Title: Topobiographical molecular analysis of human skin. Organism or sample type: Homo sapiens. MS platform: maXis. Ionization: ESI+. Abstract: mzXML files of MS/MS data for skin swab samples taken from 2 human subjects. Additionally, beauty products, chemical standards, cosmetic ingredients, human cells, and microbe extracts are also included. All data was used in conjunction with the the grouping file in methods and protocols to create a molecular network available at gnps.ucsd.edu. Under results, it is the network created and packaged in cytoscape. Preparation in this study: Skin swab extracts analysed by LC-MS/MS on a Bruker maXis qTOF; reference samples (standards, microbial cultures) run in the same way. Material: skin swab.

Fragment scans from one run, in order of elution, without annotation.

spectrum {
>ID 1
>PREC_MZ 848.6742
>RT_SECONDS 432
m/z	abundance
831.6021	100.0
131.0679	72.9
101.0810	54.2
197.1926	50.0
256.2374	47.9
366.1510	47.9
610.3112	45.8
702.4120	45.8
245.1418	43.8
472.7593	43.8
520.0952	43.8
221.1286	41.7
441.2613	41.7
789.4389	41.7
841.5577	41.7
845.5074	41.7
801.0670	39.6
809.0321	39.6
833.6434	33.3
}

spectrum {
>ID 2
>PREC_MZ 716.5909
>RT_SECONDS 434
m/z	abundance
699.5291	100.0
699.5188	72.0
700.5237	68.0
109.1057	46.0
131.0702	44.0
215.1502	42.0
494.2049	42.0
265.1627	40.0
421.9078	40.0
677.9270	40.0
215.0685	38.0
251.1643	38.0
315.2929	38.0
385.2168	38.0
388.2312	38.0
653.7418	36.0
701.5231	36.0
441.2725	34.0
133.0807	32.0
}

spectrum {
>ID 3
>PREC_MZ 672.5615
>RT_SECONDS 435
m/z	abundance
655.5002	100.0
177.1100	47.8
656.4980	45.1
133.0825	32.1
285.2752	26.6
459.2721	20.1
309.1948	19.6
89.0624	16.8
329.3092	16.3
314.1895	15.8
248.1553	14.7
525.6743	14.1
657.5034	13.6
240.1808	12.5
134.0945	12.0
651.3941	12.0
659.4667	12.0
207.1399	11.4
221.1351	11.4
391.3407	11.4
461.3014	11.4
465.8646	11.4
503.1563	11.4
225.1323	10.9
353.2245	10.9
523.4158	10.9
136.0052	10.3
179.0826	10.3
}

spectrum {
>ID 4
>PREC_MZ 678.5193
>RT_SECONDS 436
m/z	abundance
365.1354	100.0
675.5314	71.4
337.1095	63.1
227.1714	39.3
366.1404	39.3
658.5023	36.9
338.1129	32.1
263.8392	29.8
589.9544	29.8
216.1345	27.4
265.1908	25.0
409.2958	25.0
427.1645	25.0
602.7084	25.0
197.9419	23.8
221.1438	23.8
329.2396	23.8
615.6235	23.8
131.0820	22.6
208.0652	22.6
271.2339	22.6
283.1830	22.6
657.5005	20.2
674.5344	19.0
}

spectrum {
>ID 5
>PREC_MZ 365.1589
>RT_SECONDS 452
m/z	abundance
323.2684	100.0
107.9687	75.8
249.1426	65.5
308.9323	65.5
363.2703	48.3
}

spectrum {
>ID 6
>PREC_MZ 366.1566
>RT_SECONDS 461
m/z	abundance
99.0584	100.0
243.1005	73.3
107.9687	66.6
112.0872	66.6
}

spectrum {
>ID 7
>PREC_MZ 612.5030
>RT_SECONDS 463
m/z	abundance
161.0787	100.0
568.4702	84.2
365.1305	60.5
378.8864	57.9
379.6686	57.9
578.4970	57.9
197.2233	55.3
525.3907	55.3
598.9742	55.3
356.8634	52.6
447.0014	52.6
156.9447	50.0
240.8895	50.0
337.0957	50.0
397.2261	50.0
595.4323	50.0
241.2469	47.4
567.4550	42.1
596.4500	34.2
}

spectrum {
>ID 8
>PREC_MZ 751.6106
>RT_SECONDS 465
m/z	abundance
173.1555	100.0
117.0918	66.2
115.1112	51.9
124.0938	37.6
337.1006	33.8
308.2515	32.5
744.9604	32.5
116.1138	31.2
493.9185	31.2
529.3593	29.9
133.0834	28.6
159.1473	28.6
364.8061	28.6
241.1925	27.3
243.1757	27.3
413.2793	27.3
739.3979	27.3
746.5403	27.3
349.2574	26.0
363.0160	26.0
743.0407	26.0
302.1801	24.7
327.7596	24.7
343.8435	24.7
690.8791	24.7
365.1328	22.1
749.5325	19.5
}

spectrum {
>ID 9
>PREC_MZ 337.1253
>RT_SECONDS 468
m/z	abundance
335.1747	100.0
267.2277	61.9
309.8907	57.1
167.8608	50.0
223.9315	50.0
167.9149	45.2
}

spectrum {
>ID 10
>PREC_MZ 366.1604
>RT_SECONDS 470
m/z	abundance
137.1273	100.0
129.9914	96.0
243.1136	92.0
121.1022	84.0
133.9632	84.0
282.9586	84.0
182.0909	80.0
244.1020	80.0
172.9214	76.0
300.8716	76.0
141.1109	64.0
}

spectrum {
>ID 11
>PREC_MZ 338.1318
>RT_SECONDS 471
m/z	abundance
336.1992	100.0
334.1063	95.4
318.2652	86.4
}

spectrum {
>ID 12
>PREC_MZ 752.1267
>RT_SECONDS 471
m/z	abundance
365.1399	100.0
173.1567	92.5
231.1963	72.5
330.7605	65.0
167.1092	60.0
117.0930	57.5
328.2631	57.5
159.1291	55.0
455.7871	55.0
429.2781	52.5
748.8167	52.5
115.1097	50.0
175.1689	50.0
269.8696	50.0
434.2437	50.0
506.3400	50.0
711.0585	50.0
263.1641	47.5
311.2360	47.5
482.8544	47.5
743.0710	42.5
175.1344	40.0
}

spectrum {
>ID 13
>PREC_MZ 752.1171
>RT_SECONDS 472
m/z	abundance
115.1114	100.0
749.5386	83.0
750.5391	81.1
116.1157	79.2
231.1890	71.7
337.1076	58.5
289.2265	52.8
748.5776	47.2
293.2300	45.3
529.0519	45.3
270.2291	43.4
407.3024	43.4
749.3611	43.4
117.0881	41.5
173.1530	41.5
218.1879	41.5
228.9574	41.5
380.8162	41.5
396.8022	41.5
408.8286	41.5
692.2897	41.5
311.2462	39.6
330.8076	39.6
385.7555	39.6
403.8071	39.6
517.7718	39.6
703.9778	39.6
215.1240	37.7
}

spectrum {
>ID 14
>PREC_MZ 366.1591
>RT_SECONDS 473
m/z	abundance
237.9307	100.0
}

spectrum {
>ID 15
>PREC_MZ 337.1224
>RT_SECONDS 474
m/z	abundance
109.1059	100.0
335.2224	93.1
321.2307	86.2
135.0793	68.9
135.0123	65.5
140.9555	65.5
142.0908	65.5
206.0367	65.5
}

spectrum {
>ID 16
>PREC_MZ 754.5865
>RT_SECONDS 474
m/z	abundance
752.0760	100.0
751.5751	96.0
752.5774	46.8
173.1546	18.3
603.4257	11.5
743.5590	11.1
582.3727	9.9
115.1132	9.6
231.1964	8.4
751.9985	8.4
115.0781	8.1
118.0995	8.1
233.1788	8.1
752.2493	7.4
369.2563	7.1
117.0927	6.8
487.3171	6.8
176.1335	6.5
337.1007	6.5
116.9572	6.2
133.0826	6.2
173.0599	6.2
365.9536	6.2
175.1378	5.9
234.1734	5.9
289.2302	5.9
312.2260	5.9
347.3027	5.9
}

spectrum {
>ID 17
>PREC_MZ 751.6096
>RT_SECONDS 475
m/z	abundance
173.1510	100.0
233.1714	95.0
231.1972	90.0
115.1115	82.5
175.1348	82.5
743.0691	67.5
397.2699	62.5
471.3340	60.0
115.1324	57.5
375.2846	57.5
453.9515	57.5
572.0978	57.5
749.5453	57.5
155.0625	52.5
272.1937	52.5
357.7730	52.5
365.1377	52.5
391.0492	52.5
475.8337	52.5
364.7981	50.0
743.5659	50.0
745.5729	50.0
748.2951	50.0
181.9512	47.5
312.8865	47.5
387.8946	47.5
406.0276	47.5
429.2756	47.5
}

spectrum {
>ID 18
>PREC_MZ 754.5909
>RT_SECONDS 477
m/z	abundance
752.0767	100.0
751.5738	60.0
752.5775	33.5
753.0693	15.5
173.1536	10.2
214.1582	7.6
175.1351	7.1
283.2724	6.5
744.5692	6.3
365.1348	5.7
115.1122	5.5
189.1466	5.3
133.0878	4.2
289.2358	4.0
743.5687	4.0
}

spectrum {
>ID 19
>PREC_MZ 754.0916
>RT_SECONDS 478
m/z	abundance
751.5737	100.0
752.0763	94.0
752.5747	39.7
365.1338	12.8
117.0898	12.4
173.1544	12.4
115.1107	11.2
289.2420	8.3
231.1952	7.3
217.0792	6.0
269.7196	6.0
744.5794	5.7
101.0989	5.5
290.2282	5.5
291.2214	5.3
417.8137	5.3
744.1725	5.3
298.7575	5.0
366.1420	5.0
485.3304	5.0
494.0591	5.0
181.9458	4.8
751.0411	4.8
752.2276	4.8
589.2387	4.6
670.6786	4.6
162.9057	4.4
232.1906	4.4
}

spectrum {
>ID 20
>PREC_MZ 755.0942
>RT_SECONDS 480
m/z	abundance
752.0784	100.0
752.5788	67.3
751.5694	60.9
753.0707	16.1
115.1121	15.6
753.5760	14.2
117.0939	12.6
173.1512	12.6
269.7195	10.2
337.1090	8.3
752.7368	8.3
118.0929	8.1
233.1745	7.3
366.1383	6.9
752.5046	6.6
301.2231	6.2
214.1511	5.5
273.1752	5.5
414.8361	5.5
272.1968	5.2
295.1123	5.2
569.4376	5.2
752.9450	5.2
115.0768	5.0
116.1157	5.0
309.1557	5.0
405.3227	5.0
436.2431	5.0
}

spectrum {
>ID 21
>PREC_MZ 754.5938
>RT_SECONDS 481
m/z	abundance
751.5719	100.0
752.0739	94.6
752.5795	73.7
753.0791	25.6
173.1512	12.5
117.0915	11.0
115.1102	8.4
289.2334	8.2
231.1990	7.3
429.2850	6.9
327.7664	6.0
752.4641	6.0
642.8107	5.6
312.7599	5.4
357.7768	5.4
116.1136	5.2
160.1365	5.2
327.1081	5.2
414.8363	5.2
660.6151	5.2
752.6905	5.2
561.3352	5.0
175.1585	4.7
444.3574	4.7
708.6542	4.7
748.1646	4.7
752.1947	4.7
174.1705	4.5
}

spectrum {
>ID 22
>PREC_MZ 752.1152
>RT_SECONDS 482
m/z	abundance
115.1123	100.0
744.0514	90.4
231.2007	67.3
743.0463	67.3
749.5400	67.3
173.1558	61.5
185.1375	59.6
550.0585	55.8
734.5172	51.9
371.2390	48.1
229.2130	46.2
298.7327	44.2
326.8920	42.3
337.1038	42.3
356.7693	42.3
427.3030	42.3
192.1633	40.4
242.8436	40.4
335.8711	40.4
743.5728	40.4
746.0390	40.4
680.4500	38.5
706.9080	38.5
289.2449	36.5
385.2634	36.5
427.3565	36.5
564.4714	36.5
575.7408	36.5
}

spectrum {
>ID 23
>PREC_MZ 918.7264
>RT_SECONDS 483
m/z	abundance
789.9924	100.0
677.9770	96.2
565.9678	63.8
545.9540	50.5
433.9343	47.6
563.9594	39.0
247.9341	35.2
543.9739	32.4
453.9530	31.4
678.9608	31.4
250.9105	29.5
312.2954	29.5
339.9315	29.5
675.9631	28.6
454.9319	25.7
451.9618	23.8
248.9181	22.9
675.8839	22.9
105.0347	21.9
321.9243	21.9
915.7194	21.9
228.1579	20.9
227.9417	20.0
245.9330	20.0
274.2179	20.0
353.9774	20.0
656.9662	20.0
147.9466	19.0
}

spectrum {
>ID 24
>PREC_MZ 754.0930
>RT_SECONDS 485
m/z	abundance
751.5726	100.0
752.0724	78.0
752.5732	38.5
173.1527	17.8
115.1130	9.5
743.5558	8.9
429.2826	8.1
115.0748	7.2
112.0452	5.1
622.4290	4.7
108.0885	4.5
160.1868	4.5
186.8812	4.5
233.1720	4.4
117.0886	4.2
387.2410	4.2
703.4823	4.2
}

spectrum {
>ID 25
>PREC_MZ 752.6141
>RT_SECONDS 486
m/z	abundance
173.1529	100.0
743.0646	53.0
117.0888	42.7
115.1104	39.3
99.0811	35.9
429.2785	30.8
744.0625	30.8
175.1348	26.5
337.1005	24.8
327.7737	23.9
481.8767	23.9
750.5103	23.9
743.5582	23.1
101.0930	22.2
598.9404	22.2
328.2562	21.4
365.1426	20.5
231.1951	19.7
234.1763	19.7
371.2438	19.7
750.1998	19.7
289.2341	18.8
423.3345	18.8
367.2796	18.0
470.8723	18.0
487.3358	18.0
176.1360	17.1
463.7722	17.1
}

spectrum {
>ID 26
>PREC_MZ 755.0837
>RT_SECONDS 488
m/z	abundance
752.0738	100.0
751.5752	70.1
752.5784	56.0
115.1122	25.5
753.0779	25.3
173.1548	18.0
117.0928	14.8
753.5773	12.5
677.4916	8.9
175.1295	8.1
429.2840	7.0
214.1585	6.5
339.1625	6.5
385.7949	6.2
717.5314	6.2
743.0671	6.2
269.7193	5.7
490.3501	5.7
543.0085	5.7
718.1707	5.7
743.5641	5.7
753.4949	5.7
173.1227	5.5
174.1532	5.5
469.8894	5.5
160.1366	5.2
291.2081	5.2
313.2017	5.2
}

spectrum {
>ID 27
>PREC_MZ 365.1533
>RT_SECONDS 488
m/z	abundance
280.8854	100.0
266.8669	88.4
243.1010	76.9
282.9618	73.1
}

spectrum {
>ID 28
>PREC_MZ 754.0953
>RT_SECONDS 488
m/z	abundance
752.0781	100.0
751.5737	96.4
752.5762	29.4
173.1516	21.9
115.1105	12.6
117.0930	12.4
175.1305	7.9
233.1748	7.7
231.1966	7.3
743.5485	6.3
751.7510	6.1
157.1216	5.7
365.1389	5.5
337.8967	5.3
241.2107	4.9
133.0855	4.5
365.2007	4.5
492.8095	4.5
115.0833	4.3
221.1287	4.3
297.1927	4.3
438.3262	4.3
581.1495	4.3
293.0974	4.1
310.1355	4.1
738.4991	4.1
}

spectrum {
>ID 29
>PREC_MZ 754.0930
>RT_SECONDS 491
m/z	abundance
751.5737	100.0
752.0748	86.2
752.5760	59.5
173.1534	18.4
117.0894	9.3
233.1776	8.9
743.5523	8.9
231.1999	7.7
115.1125	7.6
175.1349	6.4
255.1535	6.4
174.1549	5.8
291.2149	5.8
243.1775	5.0
269.7262	4.6
752.2239	4.3
289.2372	4.1
301.2268	4.1
485.3248	4.1
}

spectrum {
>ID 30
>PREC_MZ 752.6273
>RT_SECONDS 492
m/z	abundance
174.1586	100.0
117.0883	98.0
173.1539	89.8
749.5374	63.3
747.1592	61.2
291.2217	55.1
465.3279	51.0
750.8337	51.0
746.1324	47.0
746.5344	47.0
191.1273	44.9
409.7903	44.9
429.2787	44.9
501.3380	44.9
115.0791	42.9
478.2396	42.9
501.1199	42.9
293.2984	40.8
483.3575	40.8
744.0702	40.8
176.1414	38.8
591.5774	38.8
617.8693	38.8
}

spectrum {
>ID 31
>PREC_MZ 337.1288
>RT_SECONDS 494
m/z	abundance
251.1298	100.0
205.0817	90.4
267.1625	90.4
}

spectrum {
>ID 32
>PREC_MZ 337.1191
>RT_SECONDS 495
m/z	abundance
335.2016	100.0
130.0481	86.4
}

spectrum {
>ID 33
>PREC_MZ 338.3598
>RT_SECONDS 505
m/z	abundance
321.3173	100.0
125.1323	50.0
184.8915	50.0
221.2292	46.6
303.2953	44.8
135.1186	41.4
139.1438	41.4
304.3073	41.4
193.1973	37.9
319.2771	37.9
240.2307	36.2
153.1349	34.5
155.1467	34.5
133.0878	32.8
163.1469	32.8
279.2683	32.8
296.2885	32.8
}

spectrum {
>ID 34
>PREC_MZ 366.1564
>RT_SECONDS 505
m/z	abundance
158.9669	100.0
283.0621	96.4
284.1737	82.1
}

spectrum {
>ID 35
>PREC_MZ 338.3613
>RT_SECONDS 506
m/z	abundance
321.3219	100.0
153.1277	50.0
336.2981	48.0
121.9723	46.0
114.0930	40.0
258.0837	40.0
278.1799	38.0
}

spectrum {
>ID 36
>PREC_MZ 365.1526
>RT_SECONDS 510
m/z	abundance
363.2977	100.0
243.0930	77.3
}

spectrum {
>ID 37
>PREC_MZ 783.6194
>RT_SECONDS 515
m/z	abundance
781.0996	100.0
780.5982	74.9
781.5989	47.8
782.0950	25.5
117.0913	11.6
774.0914	11.2
233.1717	10.8
772.0927	10.0
173.1542	9.2
192.9470	9.2
295.1261	9.2
111.0415	8.8
135.1231	8.8
289.1894	8.8
307.2537	8.8
327.7536	8.8
107.9666	8.4
115.1107	8.4
309.2783	8.4
364.9386	8.4
528.6865	8.4
772.5848	8.4
261.1395	8.0
292.2301	8.0
311.2920	8.0
371.2493	8.0
405.3109	8.0
726.7740	8.0
}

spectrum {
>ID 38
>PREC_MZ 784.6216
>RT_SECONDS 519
m/z	abundance
783.0737	100.0
781.0922	67.6
781.5975	60.1
780.5933	41.7
173.1529	23.4
115.1128	18.6
782.0983	14.1
117.0912	12.6
782.1612	12.3
115.0813	11.7
782.6133	11.1
780.7761	10.8
679.4144	9.6
617.5008	9.0
466.3450	8.4
298.7391	7.8
465.3752	7.8
632.9543	7.8
329.7530	7.5
233.1716	7.2
330.2369	7.2
269.7165	6.9
132.1080	6.3
544.4133	6.3
773.0680	6.3
781.8011	6.3
193.1157	6.0
251.1552	6.0
}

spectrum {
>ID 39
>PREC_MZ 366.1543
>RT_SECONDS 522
m/z	abundance
157.1066	100.0
243.0993	96.0
363.2276	92.0
215.0569	88.0
}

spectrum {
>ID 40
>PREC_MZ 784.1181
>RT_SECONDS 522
m/z	abundance
781.0967	100.0
781.5943	84.3
780.5938	58.2
173.1548	32.3
782.1009	32.3
782.5955	16.2
233.1766	11.3
115.1107	11.0
117.0908	8.6
772.0803	8.6
231.1920	8.0
175.1322	7.1
772.5866	7.1
781.7583	6.6
429.2798	5.9
174.1583	5.4
232.2070	4.7
118.0951	4.6
409.3272	4.6
543.3804	4.4
609.4078	4.4
781.3798	4.2
781.4876	4.2
}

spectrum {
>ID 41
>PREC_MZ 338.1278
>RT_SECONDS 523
m/z	abundance
321.3123	100.0
141.0663	95.3
274.9625	95.3
200.8810	90.5
}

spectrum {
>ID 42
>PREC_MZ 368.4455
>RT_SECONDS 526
m/z	abundance
366.1405	100.0
324.3249	35.7
214.9637	29.6
158.9687	26.5
149.1388	25.5
200.9543	21.4
243.9449	19.4
}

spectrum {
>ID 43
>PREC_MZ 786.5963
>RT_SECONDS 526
m/z	abundance
783.5744	100.0
783.0692	74.4
784.0752	66.8
784.5800	25.8
785.0742	16.7
173.1552	9.7
782.6317	8.5
774.5670	7.6
381.3053	7.4
115.1133	7.2
365.1429	7.0
214.1572	6.6
231.1958	6.3
301.2197	5.9
777.0700	5.9
206.1393	5.5
243.1834	5.3
115.0790	5.1
133.0832	5.1
604.4267	5.1
141.1183	4.9
313.1925	4.9
314.1890	4.7
388.2823	4.7
503.3607	4.7
775.0555	4.7
783.2142	4.7
784.5087	4.7
}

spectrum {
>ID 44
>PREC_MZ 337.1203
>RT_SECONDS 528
m/z	abundance
273.4679	100.0
163.2282	76.0
195.0960	76.0
335.2159	76.0
}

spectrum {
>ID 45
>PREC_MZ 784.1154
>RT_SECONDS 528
m/z	abundance
781.0990	100.0
781.5979	68.5
780.5941	60.3
115.1108	18.9
173.1530	18.2
782.1000	17.9
782.5963	10.4
233.1730	7.7
117.0892	6.3
371.2428	6.2
781.8214	6.0
774.5573	5.5
291.2166	5.4
159.1392	5.2
175.1322	5.0
186.1263	4.8
175.1585	4.5
231.1934	4.5
487.3358	4.5
775.0541	4.3
427.3033	4.2
}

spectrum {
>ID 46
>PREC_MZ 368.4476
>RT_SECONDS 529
m/z	abundance
366.1395	100.0
333.2822	29.0
147.1183	25.8
193.0216	25.8
162.9083	24.7
227.1327	24.7
284.8176	24.7
282.8849	23.7
342.7932	22.6
117.0582	21.5
177.1613	21.5
236.2497	21.5
350.2989	21.5
107.9707	20.4
162.0872	20.4
208.9405	20.4
366.3719	20.4
}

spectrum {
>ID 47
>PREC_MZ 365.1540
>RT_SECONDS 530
m/z	abundance
151.1006	100.0
363.3113	100.0
129.9891	95.5
243.0981	95.5
166.9451	90.9
347.3138	90.9
107.9667	86.4
135.1694	86.4
150.0240	86.4
158.9638	86.4
}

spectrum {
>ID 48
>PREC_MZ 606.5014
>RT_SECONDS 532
m/z	abundance
600.4218	100.0
597.9534	85.0
115.1123	63.4
231.1972	61.7
598.4565	56.7
173.1503	55.0
600.9321	50.0
141.1114	45.0
327.7548	43.3
359.2566	40.0
598.9743	38.3
265.9650	36.7
299.2392	36.7
325.1408	36.7
601.0447	36.7
223.0963	35.0
280.9090	35.0
420.2107	35.0
523.7777	35.0
601.4299	35.0
233.1778	33.3
304.2364	33.3
336.8161	33.3
604.6619	33.3
117.0886	31.7
203.0625	31.7
272.1893	31.7
363.2811	31.7
}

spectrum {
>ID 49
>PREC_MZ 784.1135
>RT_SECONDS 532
m/z	abundance
781.0941	100.0
781.5967	64.8
780.5949	55.1
782.1011	25.7
173.1522	19.1
231.1945	10.2
115.1115	10.0
782.6074	8.7
233.1729	6.2
117.0892	5.4
175.1333	4.6
775.0621	4.6
174.1570	4.4
327.7578	4.1
347.2813	4.1
773.5814	4.1
}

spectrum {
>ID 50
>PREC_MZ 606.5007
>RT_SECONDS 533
m/z	abundance
598.4524	100.0
597.9548	81.2
173.1539	58.5
117.0900	55.6
115.1098	54.7
600.4349	44.4
598.9573	41.5
600.9305	41.5
449.8097	27.4
243.1692	25.5
298.7394	24.5
486.3561	24.5
327.7553	23.6
233.1624	22.6
425.3249	22.6
600.3815	22.6
175.1307	21.7
193.1514	21.7
263.0353	21.7
270.2185	20.8
358.2885	20.8
116.1136	19.8
267.1625	19.8
599.4448	19.8
599.5342	19.8
602.0439	19.8
184.8672	18.9
234.9954	18.9
}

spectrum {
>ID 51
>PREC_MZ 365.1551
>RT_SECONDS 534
m/z	abundance
243.0994	100.0
363.2427	84.2
214.9673	73.7
195.0848	68.4
106.0334	55.3
215.1648	52.6
192.9442	50.0
158.9649	42.1
}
